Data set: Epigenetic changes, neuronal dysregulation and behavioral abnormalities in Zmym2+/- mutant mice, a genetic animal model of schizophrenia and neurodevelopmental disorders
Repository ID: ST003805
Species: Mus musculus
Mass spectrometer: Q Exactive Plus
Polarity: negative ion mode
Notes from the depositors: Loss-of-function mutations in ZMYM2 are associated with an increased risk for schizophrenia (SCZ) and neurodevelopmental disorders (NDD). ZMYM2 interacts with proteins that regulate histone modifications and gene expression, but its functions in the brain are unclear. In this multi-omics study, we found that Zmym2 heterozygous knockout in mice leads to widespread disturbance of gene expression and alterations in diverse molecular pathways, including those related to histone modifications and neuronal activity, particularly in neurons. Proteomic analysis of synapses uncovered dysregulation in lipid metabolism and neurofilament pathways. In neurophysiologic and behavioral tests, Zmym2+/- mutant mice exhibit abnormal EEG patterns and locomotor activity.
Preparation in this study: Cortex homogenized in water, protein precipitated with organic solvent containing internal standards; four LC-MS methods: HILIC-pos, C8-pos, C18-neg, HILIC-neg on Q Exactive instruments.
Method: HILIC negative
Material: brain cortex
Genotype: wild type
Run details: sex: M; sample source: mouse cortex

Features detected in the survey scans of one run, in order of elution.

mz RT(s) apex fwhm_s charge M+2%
154.955 851 1.3e5 2 - -
89.024 852 9.8e5 7 - -
73.029 852 2.8e5 3 - -
130.087 852 1.8e5 38 1 -
172.964 853 2.1e5 1 - -
77.970 854 1.9e5 4 - -
154.954 854 1.4e5 2 - -
95.980 854 1.4e5 15 - -
390.255 855 2.5e5 58 - -
78.967 855 1.2e5 17 - -
279.996 855 6.7e5 9 2 -
405.012 855 4.9e5 15 - -
89.024 856 8.4e5 1 - -
249.023 856 2.0e5 22 - -
77.970 856 1.4e5 2 - -
265.148 856 5.0e5 13 1 6
172.951 856 2.2e5 7 - -
172.966 856 2.0e5 19 - -
96.976 856 1.8e5 66 - -
407.281 857 6.2e5 56 - -
79.957 857 1.7e5 14 - -
227.202 857 1.6e5 14 - -
154.954 858 1.4e5 7 - -
89.024 858 8.5e5 4 - -
172.952 859 1.8e5 2 - -
73.030 859 2.8e5 3 - -
122.976 859 1.5e6 1 - -
77.970 859 1.8e5 8 - -
130.087 859 1.7e5 4 - -
73.029 860 2.3e5 1 - -
172.951 860 1.9e5 5 - -
89.024 860 8.2e5 2 - -
434.300 860 2.1e5 53 - -
172.950 861 1.8e5 5 - -
172.951 861 1.8e5 6 - -
156.944 861 1.5e6 6 - -
96.960 861 1.2e5 12 - -
297.153 862 1.6e5 12 1 -
449.292 862 2.0e5 56 - -
73.029 863 2.6e5 3 - -
122.976 863 1.5e6 1 - -
89.024 864 7.1e5 4 - -
408.284 865 1.2e5 45 - -
293.180 865 4.3e5 7 - -
281.249 865 2.1e5 10 - -
311.169 865 6.3e5 8 1 2
511.328 866 2.4e5 48 - -
172.951 866 2.0e5 6 - -
78.967 867 1.5e5 9 - -
325.185 867 6.6e5 7 1 -
269.249 867 2.7e5 55 - -
89.024 868 7.9e5 2 - -
433.297 868 8.5e5 63 - -
95.980 869 1.6e5 7 - -
156.944 869 1.4e6 3 - -
77.970 869 2.1e5 10 - -
79.957 869 1.7e5 28 - -
172.965 869 1.6e5 6 - -
155.002 870 4.0e5 67 - -
339.201 870 2.3e5 7 1 -
154.942 870 1.8e5 4 - -
89.024 871 7.0e5 4 - -
108.996 872 6.9e5 12 - -
73.029 872 2.6e5 4 - -
95.980 873 1.6e5 9 - -
90.986 874 2.9e5 10 - -
172.966 874 1.7e5 9 - -
172.951 874 1.7e5 4 - -
123.991 875 2.0e5 16 - -
172.964 875 1.9e5 3 - -
108.996 876 8.1e5 2 - -
77.970 876 2.4e5 9 - -
89.024 876 6.2e5 2 - -
176.043 877 3.3e5 48 - -
108.996 877 9.8e5 4 - -
136.937 877 2.7e5 7 - -
89.024 878 5.3e5 1 - -
172.951 878 1.7e5 7 - -
156.944 878 1.3e6 6 - -
253.021 878 2.8e5 133 - -
172.966 879 1.8e5 20 - -
73.029 879 2.6e5 3 - -
130.087 880 1.4e5 23 - -
123.991 880 2.0e5 2 - -
122.976 880 1.2e6 2 - -
172.950 880 1.7e5 4 - -
124.999 880 1.7e5 23 - -
154.942 881 1.4e5 10 - -
90.986 881 4.1e5 8 - -
89.024 882 6.2e5 4 - -
122.976 883 1.4e6 6 - -
156.944 883 1.2e6 15 - -
136.937 883 2.6e5 2 - -
123.992 883 2.2e5 4 - -
90.986 883 4.1e5 1 - -
154.954 883 1.2e5 8 - -
108.996 884 1.2e6 6 - -
90.986 884 4.8e5 2 - -
73.030 885 2.8e5 4 - -
172.951 885 1.7e5 9 - -
